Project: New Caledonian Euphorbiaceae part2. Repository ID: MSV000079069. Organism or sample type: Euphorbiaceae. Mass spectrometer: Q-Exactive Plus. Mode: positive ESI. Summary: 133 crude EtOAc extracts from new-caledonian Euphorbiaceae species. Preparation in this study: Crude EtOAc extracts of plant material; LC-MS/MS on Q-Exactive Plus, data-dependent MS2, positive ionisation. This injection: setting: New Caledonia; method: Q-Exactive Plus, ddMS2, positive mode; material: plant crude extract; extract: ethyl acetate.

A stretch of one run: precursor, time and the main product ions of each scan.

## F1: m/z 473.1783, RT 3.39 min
{189.052, 17} / {261.073, 14} / {276.096, 100} / {277.101, 7} / {473.179, 12}

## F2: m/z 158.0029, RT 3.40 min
{55.935, 20} / {78.997, 20} / {97.008, 28} / {106.992, 100} / {115.964, 11} / {117.959, 5} / {125.003, 95} / {128.951, 24} / {135.945, 12} / {146.961, 7}

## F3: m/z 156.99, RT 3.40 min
{53.940, 6} / {74.938, 21} / {78.997, 17} / {92.948, 6} / {97.008, 31} / {106.992, 88} / {115.964, 68} / {125.003, 100} / {126.955, 9} / {133.974, 12}

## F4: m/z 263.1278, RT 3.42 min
{128.062, 3} / {143.085, 33} / {171.080, 55} / {175.075, 100} / {176.078, 6} / {177.091, 18} / {192.911, 6} / {202.895, 3} / {203.106, 21} / {220.906, 5}

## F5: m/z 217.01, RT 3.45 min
{61.011, 13} / {79.021, 4} / {139.000, 6} / {157.011, 100} / {174.984, 5} / {217.014, 3}

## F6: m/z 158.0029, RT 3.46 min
{55.935, 22} / {78.997, 21} / {97.008, 30} / {106.992, 100} / {115.964, 11} / {117.960, 5} / {125.002, 100} / {128.951, 25} / {135.945, 12} / {146.961, 7}

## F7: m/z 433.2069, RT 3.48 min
{55.055, 6} / {64.016, 5} / {83.050, 12} / {111.044, 24} / {127.075, 6} / {129.054, 3} / {155.070, 100} / {156.074, 5} / {173.081, 19} / {217.107, 9}

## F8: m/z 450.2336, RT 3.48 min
{83.050, 3} / {111.044, 13} / {114.092, 3} / {127.076, 2} / {155.070, 100} / {156.074, 3} / {173.081, 23} / {217.107, 16} / {389.179, 2} / {433.208, 3}

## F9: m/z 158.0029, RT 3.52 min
{55.935, 22} / {78.997, 21} / {97.008, 32} / {106.992, 100} / {115.964, 12} / {117.960, 6} / {125.002, 97} / {128.951, 24} / {135.945, 12} / {146.961, 7}

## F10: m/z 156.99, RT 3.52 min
{74.938, 22} / {78.997, 16} / {92.948, 8} / {97.008, 31} / {106.992, 91} / {115.964, 78} / {116.005, 4} / {125.002, 100} / {126.955, 7} / {133.974, 14}

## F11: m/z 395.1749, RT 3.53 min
{98.097, 100} / {182.154, 15} / {311.116, 48}

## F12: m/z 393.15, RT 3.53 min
{57.070, 5} / {71.086, 4} / {149.023, 44} / {150.026, 27} / {189.052, 6} / {231.135, 3} / {261.072, 6} / {275.089, 3} / {276.096, 100} / {393.151, 13}

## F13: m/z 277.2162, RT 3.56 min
{67.055, 62} / {79.055, 56} / {81.070, 57} / {91.054, 31} / {93.070, 100} / {95.086, 51} / {107.086, 61} / {121.101, 44} / {135.117, 51} / {277.215, 66}

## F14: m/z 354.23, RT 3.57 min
{77.951, 11} / {95.086, 15} / {99.081, 14} / {163.111, 19} / {198.149, 16} / {253.129, 13} / {282.098, 13} / {294.243, 15} / {335.208, 21} / {354.234, 100}

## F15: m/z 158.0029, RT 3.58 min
{55.935, 22} / {78.997, 21} / {97.008, 34} / {106.992, 99} / {115.964, 13} / {117.960, 6} / {125.002, 100} / {128.951, 24} / {135.945, 12} / {146.961, 6}

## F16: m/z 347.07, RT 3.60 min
{286.043, 11} / {313.033, 11} / {314.037, 100} / {315.040, 32} / {316.016, 15} / {317.019, 4} / {330.035, 10} / {331.040, 100} / {332.042, 28} / {347.066, 20}

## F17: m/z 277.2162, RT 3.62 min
{67.055, 52} / {69.070, 31} / {79.055, 40} / {81.070, 56} / {93.070, 100} / {107.086, 65} / {109.101, 35} / {121.102, 49} / {135.117, 47} / {277.215, 57}

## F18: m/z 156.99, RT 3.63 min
{53.940, 4} / {74.938, 23} / {78.997, 17} / {92.948, 7} / {97.008, 35} / {106.992, 90} / {115.964, 77} / {125.002, 100} / {126.955, 6} / {133.974, 12}

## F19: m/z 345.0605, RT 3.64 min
{285.038, 12} / {286.011, 3} / {301.034, 4} / {313.034, 100} / {314.039, 13} / {315.013, 12} / {329.028, 6} / {330.036, 96} / {331.040, 8} / {345.060, 80}

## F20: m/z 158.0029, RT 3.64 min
{55.935, 20} / {78.997, 19} / {97.008, 29} / {106.992, 100} / {115.964, 13} / {117.960, 6} / {125.003, 96} / {128.951, 25} / {135.945, 12} / {146.961, 7}

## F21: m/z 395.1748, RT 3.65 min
{98.097, 100} / {182.154, 14} / {311.117, 51} / {312.119, 2}

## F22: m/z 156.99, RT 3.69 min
{69.070, 6} / {74.938, 26} / {78.998, 17} / {92.948, 8} / {97.008, 30} / {106.992, 86} / {115.964, 82} / {125.003, 100} / {126.955, 6} / {133.975, 15}

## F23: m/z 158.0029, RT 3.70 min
{55.935, 18} / {74.938, 6} / {78.998, 21} / {97.008, 29} / {106.992, 100} / {115.964, 14} / {117.960, 7} / {125.003, 90} / {128.951, 23} / {135.945, 12}

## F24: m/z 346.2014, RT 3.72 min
{79.022, 4} / {93.070, 3} / {114.091, 13} / {172.942, 5} / {185.096, 6} / {199.112, 100} / {213.091, 4} / {241.159, 41} / {306.363, 3} / {331.037, 5}

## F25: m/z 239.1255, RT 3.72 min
{50.000, 5} / {55.935, 7} / {63.972, 100} / {84.926, 6} / {89.060, 10} / {112.844, 6} / {151.943, 10}

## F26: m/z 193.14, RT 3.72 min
{72.045, 4} / {100.076, 7} / {119.049, 100} / {120.053, 17} / {193.142, 12}

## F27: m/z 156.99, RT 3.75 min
{53.940, 5} / {74.938, 25} / {78.998, 17} / {92.948, 8} / {97.008, 35} / {106.992, 91} / {115.964, 83} / {125.003, 100} / {126.955, 7} / {133.975, 14}

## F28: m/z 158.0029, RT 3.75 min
{55.935, 18} / {78.998, 19} / {97.008, 27} / {106.992, 100} / {115.964, 14} / {117.960, 6} / {125.003, 94} / {128.951, 22} / {135.945, 11} / {146.961, 6}

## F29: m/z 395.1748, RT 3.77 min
{64.908, 5} / {98.097, 100} / {182.154, 13} / {311.117, 52} / {312.120, 2}

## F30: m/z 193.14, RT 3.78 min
{63.974, 5} / {72.045, 5} / {100.076, 8} / {107.086, 3} / {107.960, 3} / {119.049, 100} / {120.052, 15} / {135.044, 4} / {135.117, 4} / {193.141, 11}

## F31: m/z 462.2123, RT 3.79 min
{137.060, 17} / {151.075, 12} / {163.075, 5} / {189.091, 10} / {201.091, 94} / {202.094, 9} / {219.101, 53} / {243.116, 3} / {261.110, 100} / {262.114, 9}

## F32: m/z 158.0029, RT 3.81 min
{55.935, 18} / {78.997, 19} / {97.008, 31} / {106.992, 98} / {115.964, 15} / {117.960, 6} / {125.003, 100} / {128.951, 24} / {135.945, 10} / {146.961, 6}

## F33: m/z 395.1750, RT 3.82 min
{57.070, 4} / {98.097, 100} / {182.154, 13} / {311.117, 52}

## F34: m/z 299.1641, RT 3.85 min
{163.075, 10} / {169.065, 14} / {183.080, 72} / {185.095, 19} / {197.096, 100} / {198.100, 11} / {199.111, 15} / {211.112, 16} / {229.086, 10} / {239.142, 19}

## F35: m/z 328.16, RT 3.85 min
{197.096, 55} / {222.104, 88} / {238.098, 40} / {239.106, 97} / {263.143, 70} / {267.138, 48} / {281.153, 100} / {282.156, 38} / {291.138, 77} / {292.141, 32}

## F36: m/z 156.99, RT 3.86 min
{53.940, 5} / {74.938, 25} / {78.998, 16} / {92.948, 8} / {97.008, 31} / {106.992, 85} / {115.964, 79} / {125.003, 100} / {126.955, 6} / {133.975, 13}

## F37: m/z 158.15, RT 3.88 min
{55.935, 23} / {78.997, 22} / {97.008, 27} / {102.092, 22} / {106.992, 100} / {117.960, 9} / {125.003, 93} / {128.951, 27} / {135.945, 14} / {158.154, 50}

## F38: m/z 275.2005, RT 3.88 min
{81.070, 37} / {91.055, 41} / {105.070, 72} / {107.086, 31} / {119.086, 58} / {131.086, 30} / {133.101, 83} / {145.101, 35} / {147.117, 64} / {275.200, 100}

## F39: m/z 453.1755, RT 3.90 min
{55.055, 9} / {83.050, 15} / {111.044, 22} / {127.075, 9} / {149.023, 33} / {155.070, 92} / {193.049, 100} / {237.076, 34} / {255.086, 14} / {281.102, 25}

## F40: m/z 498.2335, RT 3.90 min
{63.931, 100} / {64.887, 6} / {155.070, 23} / {193.051, 18} / {237.077, 7} / {281.100, 6} / {450.325, 7}

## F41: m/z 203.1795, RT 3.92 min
{84.960, 36} / {95.086, 53} / {105.070, 30} / {107.086, 32} / {109.101, 41} / {119.086, 51} / {133.101, 33} / {147.117, 46} / {175.148, 21} / {203.179, 100}

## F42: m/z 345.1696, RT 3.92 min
{63.955, 48} / {197.096, 20} / {199.112, 100} / {211.112, 72} / {225.128, 19} / {239.143, 73} / {241.122, 17} / {257.154, 44} / {267.137, 41} / {285.148, 38}

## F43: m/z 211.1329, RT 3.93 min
{55.055, 31} / {67.055, 32} / {81.034, 100} / {81.070, 37} / {83.050, 49} / {83.086, 49} / {95.049, 41} / {95.086, 45} / {105.070, 29} / {119.085, 33}

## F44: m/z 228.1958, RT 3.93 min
{55.055, 23} / {67.055, 46} / {69.070, 26} / {81.070, 42} / {83.086, 46} / {95.086, 100} / {97.101, 22} / {109.101, 69} / {175.148, 23} / {212.065, 26}

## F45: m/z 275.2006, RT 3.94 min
{81.070, 45} / {91.055, 46} / {93.070, 40} / {95.086, 41} / {105.070, 78} / {107.086, 46} / {119.086, 79} / {133.101, 100} / {147.117, 73} / {275.200, 94}

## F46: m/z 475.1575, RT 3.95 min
{60.837, 2} / {64.574, 15} / {69.172, 1} / {70.356, 2} / {82.043, 1} / {124.698, 1} / {146.595, 1} / {183.113, 2} / {305.396, 1} / {475.157, 100}

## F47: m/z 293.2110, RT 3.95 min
{69.070, 45} / {81.070, 92} / {93.070, 48} / {95.049, 50} / {95.086, 62} / {107.086, 57} / {119.086, 43} / {151.111, 100} / {275.200, 41} / {293.211, 42}

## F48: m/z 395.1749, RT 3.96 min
{65.947, 3} / {98.097, 100} / {182.154, 17} / {311.116, 48} / {312.118, 5}

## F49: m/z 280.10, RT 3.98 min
{64.943, 6} / {149.023, 18} / {201.046, 32} / {202.049, 8} / {219.057, 100} / {220.060, 21} / {234.951, 2} / {280.096, 100}

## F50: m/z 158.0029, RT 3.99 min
{55.935, 17} / {78.997, 21} / {97.008, 26} / {102.092, 9} / {106.992, 100} / {115.964, 16} / {117.959, 7} / {125.003, 84} / {128.951, 21} / {135.945, 10}

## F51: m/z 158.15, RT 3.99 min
{55.935, 21} / {78.997, 20} / {97.008, 32} / {102.092, 9} / {106.992, 100} / {117.960, 9} / {125.003, 97} / {128.951, 27} / {135.945, 14} / {158.154, 21}

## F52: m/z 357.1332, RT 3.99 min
{65.051, 7} / {131.049, 12} / {135.044, 12} / {137.060, 100} / {138.063, 2} / {161.060, 9} / {175.076, 2} / {261.091, 4} / {289.085, 3}

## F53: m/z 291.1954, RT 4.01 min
{79.055, 48} / {81.070, 73} / {93.070, 49} / {107.086, 49} / {119.086, 100} / {121.065, 42} / {131.085, 42} / {135.080, 67} / {145.101, 50} / {147.080, 55}

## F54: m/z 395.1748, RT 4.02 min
{65.945, 3} / {96.081, 3} / {98.097, 100} / {99.100, 2} / {182.154, 14} / {311.117, 46}

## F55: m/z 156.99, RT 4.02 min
{72.938, 4} / {74.938, 28} / {78.997, 17} / {92.948, 9} / {97.008, 30} / {106.992, 85} / {115.964, 93} / {125.003, 100} / {126.955, 5} / {133.975, 16}

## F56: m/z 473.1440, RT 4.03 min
{149.023, 100} / {175.039, 15} / {193.049, 56} / {341.065, 60} / {342.068, 6} / {359.075, 32} / {385.091, 53} / {386.095, 10} / {429.117, 25} / {473.143, 6}

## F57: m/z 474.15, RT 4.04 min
{63.895, 12} / {149.023, 100} / {175.039, 14} / {193.049, 47} / {341.065, 41} / {342.068, 15} / {359.075, 25} / {385.091, 45} / {386.095, 19} / {429.118, 16}

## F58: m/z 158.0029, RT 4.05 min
{55.935, 17} / {78.997, 21} / {97.008, 28} / {102.092, 6} / {106.992, 100} / {115.964, 15} / {117.960, 7} / {125.003, 92} / {128.951, 20} / {135.945, 10}

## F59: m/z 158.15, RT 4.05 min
{55.935, 20} / {78.997, 21} / {97.008, 31} / {106.992, 99} / {117.960, 10} / {125.003, 100} / {128.951, 26} / {135.945, 14} / {146.961, 8} / {158.154, 15}

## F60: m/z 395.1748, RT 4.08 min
{65.946, 3} / {96.081, 2} / {98.097, 100} / {182.153, 17} / {311.117, 50} / {312.119, 4} / {395.173, 2}

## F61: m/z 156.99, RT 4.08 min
{53.940, 4} / {74.938, 29} / {78.997, 17} / {92.948, 8} / {97.008, 32} / {106.992, 89} / {115.964, 90} / {125.002, 100} / {126.955, 5} / {133.974, 16}

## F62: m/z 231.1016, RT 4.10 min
{157.101, 8} / {167.085, 5} / {170.072, 18} / {171.080, 100} / {172.084, 9} / {185.096, 78} / {186.100, 7} / {189.091, 27} / {213.091, 5} / {231.101, 12}

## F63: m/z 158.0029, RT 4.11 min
{55.935, 15} / {74.938, 6} / {78.997, 21} / {97.008, 30} / {106.992, 100} / {115.964, 17} / {117.960, 8} / {125.003, 97} / {128.951, 19} / {135.945, 10}

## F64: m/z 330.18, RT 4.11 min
{199.112, 100} / {200.117, 37} / {224.119, 58} / {241.121, 51} / {265.158, 36} / {269.153, 30} / {283.169, 65} / {284.172, 26} / {293.153, 63} / {311.164, 32}

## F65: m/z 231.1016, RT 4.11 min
{157.101, 8} / {170.073, 18} / {171.080, 100} / {172.084, 24} / {185.096, 79} / {186.100, 21} / {189.091, 28} / {190.094, 6} / {213.091, 6} / {231.101, 9}

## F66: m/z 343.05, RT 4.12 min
{95.086, 2} / {183.174, 5} / {240.232, 100} / {241.235, 4} / {285.040, 6} / {312.997, 2} / {313.033, 17} / {328.021, 31} / {329.024, 3}

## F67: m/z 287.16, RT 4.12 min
{147.044, 6} / {167.034, 7} / {184.088, 6} / {185.097, 7} / {199.112, 56} / {200.119, 18} / {226.216, 100} / {227.220, 7} / {241.159, 8} / {270.243, 10}

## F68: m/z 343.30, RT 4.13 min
{183.174, 3} / {240.232, 100} / {241.235, 6} / {285.038, 4} / {312.026, 2} / {313.034, 13} / {328.021, 22} / {329.023, 3}

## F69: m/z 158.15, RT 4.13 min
{55.935, 20} / {78.997, 19} / {97.008, 31} / {106.992, 100} / {117.960, 9} / {125.003, 100} / {128.951, 25} / {135.945, 12} / {146.961, 8} / {158.154, 12}

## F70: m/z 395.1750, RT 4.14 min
{57.070, 2} / {98.097, 100} / {182.154, 13} / {311.117, 50}

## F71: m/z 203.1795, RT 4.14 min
{81.070, 18} / {84.960, 27} / {95.086, 55} / {107.086, 30} / {109.101, 34} / {119.086, 16} / {121.101, 20} / {133.101, 17} / {147.117, 37} / {203.179, 100}

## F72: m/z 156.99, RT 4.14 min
{74.938, 33} / {78.997, 16} / {92.948, 9} / {97.008, 31} / {106.992, 89} / {113.964, 4} / {115.964, 100} / {125.003, 97} / {126.955, 6} / {133.975, 18}

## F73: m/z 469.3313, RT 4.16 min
{95.086, 73} / {107.086, 55} / {109.102, 38} / {119.086, 36} / {121.101, 50} / {133.101, 37} / {135.117, 60} / {147.117, 45} / {149.132, 55} / {189.164, 100}

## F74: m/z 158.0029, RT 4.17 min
{55.935, 17} / {74.938, 6} / {78.997, 20} / {97.008, 31} / {106.992, 100} / {115.964, 16} / {117.960, 8} / {125.003, 98} / {128.951, 21} / {135.945, 10}

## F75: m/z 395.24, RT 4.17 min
{98.097, 100} / {182.154, 15} / {311.117, 53} / {312.119, 6} / {335.214, 6} / {395.239, 4}

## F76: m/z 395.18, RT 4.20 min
{98.097, 100} / {99.100, 2} / {182.154, 15} / {311.117, 49} / {312.119, 4} / {335.215, 4}

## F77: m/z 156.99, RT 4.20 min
{74.938, 30} / {78.997, 16} / {92.948, 10} / {97.008, 30} / {106.992, 84} / {110.072, 4} / {115.964, 100} / {125.003, 94} / {126.956, 6} / {133.975, 16}

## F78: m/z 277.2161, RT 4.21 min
{67.055, 14} / {79.055, 11} / {81.070, 22} / {93.070, 20} / {95.086, 16} / {107.086, 15} / {111.044, 11} / {121.101, 11} / {135.117, 11} / {137.060, 100}

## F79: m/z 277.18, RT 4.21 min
{67.055, 13} / {79.055, 12} / {81.070, 26} / {93.070, 19} / {95.086, 16} / {107.086, 14} / {111.044, 11} / {121.101, 11} / {135.117, 10} / {137.060, 100}

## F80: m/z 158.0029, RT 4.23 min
{55.935, 15} / {74.938, 7} / {78.998, 21} / {97.008, 29} / {106.992, 100} / {115.964, 20} / {117.960, 9} / {125.003, 95} / {128.951, 17} / {135.945, 9}

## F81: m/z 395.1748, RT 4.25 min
{64.055, 8} / {64.059, 5} / {96.081, 2} / {98.097, 100} / {182.154, 17} / {311.117, 55} / {312.119, 3} / {395.172, 2}

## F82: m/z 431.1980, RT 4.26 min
{195.092, 12} / {220.087, 100} / {221.090, 8} / {237.113, 25} / {313.145, 50} / {314.147, 6} / {431.197, 83}

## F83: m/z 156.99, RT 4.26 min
{74.938, 31} / {78.998, 15} / {92.948, 10} / {97.008, 29} / {106.992, 85} / {113.964, 4} / {115.964, 100} / {125.003, 92} / {126.956, 4} / {133.975, 19}

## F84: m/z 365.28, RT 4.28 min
{79.022, 2} / {126.053, 73} / {240.232, 75} / {241.236, 3} / {261.060, 3} / {262.214, 39} / {307.238, 6} / {307.271, 100} / {308.276, 3} / {365.277, 10}

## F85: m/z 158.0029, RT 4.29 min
{55.935, 14} / {74.938, 6} / {78.998, 21} / {97.008, 27} / {106.992, 100} / {115.964, 16} / {117.960, 7} / {125.003, 88} / {128.951, 18} / {135.945, 7}

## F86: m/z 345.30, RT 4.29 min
{95.086, 2} / {183.174, 3} / {184.178, 4} / {226.216, 2} / {240.232, 33} / {241.235, 100} / {242.238, 13}

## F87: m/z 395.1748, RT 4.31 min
{98.097, 100} / {182.154, 16} / {311.116, 45} / {312.117, 2}

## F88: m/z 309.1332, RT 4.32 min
{69.070, 19} / {181.050, 11} / {205.050, 5} / {207.065, 7} / {223.060, 100} / {224.064, 5} / {225.039, 13} / {235.060, 25} / {273.112, 5} / {291.122, 6}

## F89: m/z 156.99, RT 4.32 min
{74.938, 31} / {78.997, 15} / {92.948, 11} / {97.008, 27} / {106.992, 75} / {113.964, 4} / {115.964, 100} / {125.003, 83} / {126.955, 4} / {133.975, 16}

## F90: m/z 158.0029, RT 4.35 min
{55.935, 13} / {74.938, 7} / {78.997, 20} / {97.008, 28} / {106.992, 100} / {115.964, 20} / {117.960, 9} / {125.003, 93} / {128.951, 18} / {135.945, 9}

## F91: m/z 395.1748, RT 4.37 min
{98.097, 100} / {182.154, 17} / {311.117, 51} / {335.219, 5}

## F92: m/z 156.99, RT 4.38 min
{72.938, 4} / {74.938, 32} / {78.997, 17} / {92.948, 9} / {97.008, 30} / {106.992, 85} / {115.964, 100} / {125.002, 93} / {126.955, 4} / {133.974, 19}

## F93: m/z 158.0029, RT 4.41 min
{55.935, 14} / {74.938, 8} / {78.998, 20} / {97.008, 29} / {106.992, 100} / {115.964, 19} / {117.960, 9} / {125.003, 95} / {128.951, 17} / {135.945, 8}

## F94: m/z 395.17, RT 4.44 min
{98.097, 100} / {99.100, 4} / {182.154, 14} / {235.130, 4} / {311.117, 54} / {312.120, 4} / {335.218, 9}

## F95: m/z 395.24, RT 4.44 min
{98.097, 100} / {182.154, 16} / {311.117, 43} / {335.218, 7}

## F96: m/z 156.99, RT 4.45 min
{74.938, 30} / {78.998, 14} / {92.948, 9} / {97.008, 27} / {106.992, 80} / {113.964, 3} / {115.964, 100} / {125.003, 88} / {126.955, 4} / {133.975, 18}

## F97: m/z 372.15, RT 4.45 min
{131.049, 20} / {132.052, 3} / {135.044, 16} / {151.075, 100} / {152.079, 15} / {161.059, 12} / {162.063, 2} / {304.107, 3} / {305.115, 3}

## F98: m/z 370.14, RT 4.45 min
{131.049, 14} / {135.044, 12} / {136.052, 4} / {151.075, 100} / {152.080, 2} / {161.059, 8} / {189.091, 9} / {234.088, 2}

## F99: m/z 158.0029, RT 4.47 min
{55.935, 13} / {74.938, 9} / {78.997, 19} / {97.008, 28} / {106.992, 98} / {115.964, 24} / {117.960, 9} / {125.003, 100} / {128.951, 18} / {135.945, 8}

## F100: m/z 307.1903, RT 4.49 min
{55.055, 13} / {57.034, 22} / {79.055, 12} / {81.070, 15} / {83.050, 74} / {91.054, 11} / {93.070, 12} / {107.049, 12} / {111.044, 100} / {147.080, 11}
